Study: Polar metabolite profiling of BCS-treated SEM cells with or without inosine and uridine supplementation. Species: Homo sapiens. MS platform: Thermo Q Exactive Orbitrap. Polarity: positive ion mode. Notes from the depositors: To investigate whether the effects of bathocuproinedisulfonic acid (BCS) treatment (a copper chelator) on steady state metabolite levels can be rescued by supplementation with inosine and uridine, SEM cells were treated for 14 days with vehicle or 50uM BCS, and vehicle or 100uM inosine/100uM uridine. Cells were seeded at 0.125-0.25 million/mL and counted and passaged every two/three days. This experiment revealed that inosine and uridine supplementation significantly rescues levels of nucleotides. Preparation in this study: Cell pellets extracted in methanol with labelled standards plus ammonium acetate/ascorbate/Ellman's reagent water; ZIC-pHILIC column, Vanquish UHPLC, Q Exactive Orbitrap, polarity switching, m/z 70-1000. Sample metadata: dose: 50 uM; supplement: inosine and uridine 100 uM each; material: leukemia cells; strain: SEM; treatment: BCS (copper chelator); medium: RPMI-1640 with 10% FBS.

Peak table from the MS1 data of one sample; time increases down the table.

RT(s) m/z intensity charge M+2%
137 402.233 5.7e5 - -
137 240.232 5.6e5 - -
137 193.159 5.2e5 - -
137 152.143 4.2e5 - -
137 195.138 3.4e5 - -
137 135.117 3.2e5 - -
139 315.263 6.4e5 - -
139 327.201 5.8e5 - -
139 367.195 5.5e5 - -
139 183.102 4.4e5 - -
139 245.138 3.4e5 - -
140 211.096 7.0e5 - -
140 384.222 6.5e5 - -
140 123.080 4.5e5 - -
141 358.207 6.7e5 - -
141 228.159 5.0e5 - -
141 749.620 2.8e5 - -
142 200.164 4.3e5 - -
143 206.074 3.6e5 - -
144 358.367 6.5e5 - -
144 172.133 5.5e5 - -
144 202.144 5.0e5 - -
144 523.079 3.4e5 - -
144 125.000 3.1e5 - -
144 323.169 3.1e5 - -
144 822.634 3.1e5 - -
144 186.112 2.7e5 - -
144 815.695 2.5e5 - -
144 201.112 2.4e5 - -
145 192.059 3.7e5 - -
145 224.164 3.5e5 - -
145 204.123 2.7e5 - -
145 299.033 2.3e5 - -
147 156.138 4.8e5 - -
147 169.086 4.3e5 - -
147 180.102 3.6e5 - -
147 713.948 3.0e5 - -
147 762.525 1.9e5 - -
148 187.096 3.5e5 - -
148 238.082 3.2e5 - -
148 172.152 2.3e5 - -
148 151.075 2.2e5 - -
149 194.081 6.6e5 - -
149 314.180 5.5e5 - -
149 151.087 5.3e5 - -
149 330.336 4.2e5 - -
149 408.003 2.6e5 - -
149 795.569 2.5e5 - -
149 158.117 2.2e5 - -
149 866.035 2.1e5 - -
150 135.101 3.8e5 - -
150 196.097 3.6e5 - -
150 840.642 2.4e5 - -
150 191.091 2.4e5 - -
150 587.387 2.2e5 - -
151 285.094 4.2e5 - -
151 299.161 2.0e5 - -
152 177.112 5.3e5 - -
152 912.536 2.4e5 - -
152 702.499 2.2e5 - -
152 532.384 2.1e5 - -
154 135.080 3.3e5 - -
154 793.556 2.2e5 - -
154 490.831 2.0e5 - -
154 716.521 1.8e5 - -
155 253.128 5.6e5 - -
155 124.112 4.5e5 - -
155 153.091 4.2e5 - -
155 698.457 3.7e5 - -
155 192.069 3.3e5 - -
155 609.399 3.1e5 - -
155 873.555 3.0e5 - -
155 530.016 2.3e5 - -
155 131.085 2.3e5 - -
155 742.983 2.2e5 - -
155 787.527 2.1e5 - -
155 525.374 2.1e5 - -
155 359.371 1.9e5 - -
156 270.102 4.6e5 - -
156 121.076 3.9e5 - -
156 444.379 3.5e5 - -
156 740.521 2.5e5 - -
156 102.091 2.2e5 - -
156 700.570 2.0e5 - -
157 87.399 6.0e5 - -
157 457.303 3.3e5 - -
157 128.107 3.3e5 - -
157 826.497 3.1e5 - -
157 125.096 2.9e5 - -
157 713.446 2.8e5 - -
157 144.065 2.8e5 - -
157 667.442 2.8e5 - -
157 749.621 2.1e5 - -
157 683.435 2.0e5 - -
157 115.075 1.9e5 - -
157 605.549 1.8e5 - -
158 342.190 3.3e5 - -
158 730.572 2.8e5 - -
158 136.112 2.8e5 - -
158 152.107 2.2e5 - -
158 357.087 2.1e5 - -
158 818.604 2.1e5 - -
158 691.935 1.9e5 - -
159 270.154 3.5e5 - -
159 172.097 3.0e5 - -
159 824.650 2.2e5 - -
159 650.435 2.1e5 - -
159 742.535 2.0e5 - -
159 705.525 1.9e5 - -
159 269.211 1.7e5 - -
160 181.026 4.0e5 - -
160 149.071 3.6e5 - -
160 872.993 2.8e5 - -
160 749.473 2.3e5 - -
160 163.148 2.3e5 - -
160 299.161 2.0e5 - -
160 178.159 1.7e5 - -
162 89.059 6.0e5 - -
162 572.021 2.9e5 - -
162 721.505 2.6e5 - -
162 731.604 2.6e5 - -
162 423.274 2.4e5 - -
162 282.279 2.4e5 - -
162 438.378 2.0e5 - -
162 315.122 2.0e5 - -
162 784.489 1.9e5 - -
162 827.001 1.9e5 - -
162 310.110 1.8e5 - -
163 74.096 2.9e5 - -
163 104.070 2.8e5 - -
163 912.535 2.3e5 - -
163 147.092 2.2e5 - -
164 469.293 3.1e5 - -
164 565.360 3.1e5 - -
164 138.091 2.8e5 - -
164 673.911 2.3e5 - -
164 433.283 2.1e5 - -
164 100.076 1.9e5 - -
164 192.138 1.7e5 - -
165 298.096 3.4e5 - -
165 401.262 3.0e5 - -
165 183.102 2.2e5 - -
165 860.613 1.8e5 - -
165 214.144 1.6e5 - -
166 130.086 5.5e5 - -
166 150.128 2.9e5 - -
166 390.732 2.8e5 - -
166 474.291 2.7e5 - -
166 335.222 1.9e5 - -
166 312.114 1.9e5 - -
167 294.054 5.3e5 - -
167 336.109 3.5e5 - -
167 180.175 3.5e5 - -
167 368.719 3.4e5 - -
167 355.721 2.1e5 - -
167 190.107 2.1e5 - -
167 371.326 2.0e5 - -
167 887.564 1.8e5 - -
167 152.071 1.6e5 - -
169 208.154 2.8e5 - -
169 609.388 2.6e5 - -
169 513.654 1.9e5 - -
169 283.078 1.7e5 - -
170 461.358 5.1e5 - -
170 203.175 4.5e5 - -
170 174.112 3.1e5 - -
170 213.168 2.6e5 - -
170 632.410 2.0e5 - -
170 482.404 1.6e5 - -
170 764.602 1.6e5 - -
171 473.278 2.8e5 - -
171 761.463 2.4e5 - -
171 422.977 2.3e5 - -
171 126.055 2.3e5 - -
171 733.482 2.1e5 - -
171 139.075 2.1e5 - -
171 206.066 2.0e5 - -
171 795.570 1.9e5 - -
171 175.096 1.8e5 - -
172 256.092 2.5e5 - -
172 851.542 2.4e5 - -
172 776.553 2.1e5 - -
172 711.969 1.5e5 - -
172 89.842 1.4e5 - -
173 209.102 5.3e5 - -
173 155.081 5.2e5 - -
173 156.102 4.1e5 - -
173 234.133 2.1e5 - -
173 445.035 2.0e5 - -
173 691.432 1.6e5 - -
174 171.113 6.6e5 - -
174 219.057 2.3e5 - -
174 89.071 2.1e5 - -
174 243.099 2.0e5 - -
174 797.585 1.9e5 - -
175 479.945 6.8e5 - -
175 483.969 3.0e5 - -
175 863.626 2.4e5 - -
175 676.440 2.0e5 - -
175 534.357 1.9e5 - -
